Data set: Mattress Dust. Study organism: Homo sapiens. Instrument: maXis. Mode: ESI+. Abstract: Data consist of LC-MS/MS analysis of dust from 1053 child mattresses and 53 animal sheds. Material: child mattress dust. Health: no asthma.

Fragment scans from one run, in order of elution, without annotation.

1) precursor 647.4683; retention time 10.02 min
#mz	Int.
333.186	3.0
647.468	100.0

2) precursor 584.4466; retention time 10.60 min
#mz	Int.
227.163	10.2
311.290	17.6
312.293	6.6
582.502	8.1
584.448	100.0

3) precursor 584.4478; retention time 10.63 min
#mz	Int.
227.163	16.7
261.129	6.6
311.293	12.7
312.292	4.7
582.499	8.1
584.447	100.0

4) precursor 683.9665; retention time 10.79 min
#mz	Int.
133.084	84.4
144.076	100.0
166.089	35.2
177.110	84.4
188.103	40.3
210.113	35.9
333.196	34.0
421.241	37.5

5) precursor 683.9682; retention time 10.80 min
#mz	Int.
133.086	100.0
144.077	87.7
166.091	80.5
177.110	84.6
188.103	66.2
221.134	54.7
377.209	52.2

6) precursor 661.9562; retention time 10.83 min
#mz	Int.
102.068	28.3
133.086	100.0
144.078	36.6
166.088	34.2
177.110	57.1
188.102	38.8
221.133	33.3
333.186	27.9
377.221	44.7
421.239	49.5

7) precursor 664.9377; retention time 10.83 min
#mz	Int.
133.085	5.7
166.090	10.5
664.936	100.0

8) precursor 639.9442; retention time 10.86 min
#mz	Int.
133.085	61.8
144.077	100.0
166.090	49.3
188.103	29.2
311.293	29.2
377.214	53.6
613.344	29.2

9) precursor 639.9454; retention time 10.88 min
#mz	Int.
102.067	20.6
133.086	56.3
144.078	100.0
166.088	38.9
177.109	32.9
377.210	41.2
421.248	24.5
422.248	20.5
507.272	24.4

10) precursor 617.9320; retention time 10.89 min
#mz	Int.
133.086	100.0
144.075	32.5
166.090	19.1
177.112	63.2
188.099	34.9
221.133	28.6
421.229	20.3
615.440	78.8

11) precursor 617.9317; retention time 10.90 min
#mz	Int.
102.066	39.8
133.086	100.0
144.076	71.6
155.101	30.0
166.089	67.0
177.112	73.3
188.099	38.3
210.116	31.7
221.135	55.9
265.164	29.7
289.160	37.8
377.212	58.6
419.222	48.5
421.240	56.6
569.314	31.5
613.336	44.9
615.439	95.7

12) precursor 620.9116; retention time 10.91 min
#mz	Int.
133.086	7.3
144.075	5.2
166.088	4.6
177.113	4.7
188.103	3.7
613.342	4.7
620.910	100.0

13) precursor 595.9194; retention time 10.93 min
#mz	Int.
117.093	32.7
133.085	100.0
144.078	45.1
166.089	45.6
177.112	44.5
210.120	25.3
221.136	42.2
333.188	21.9
377.211	33.1
421.243	26.3

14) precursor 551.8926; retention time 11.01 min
#mz	Int.
133.086	100.0
144.076	67.1
166.089	63.0
177.112	84.1
333.182	61.8
507.285	26.7

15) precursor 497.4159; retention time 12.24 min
#mz	Int.
311.295	2.8
494.568	15.7
495.566	16.8
497.417	100.0
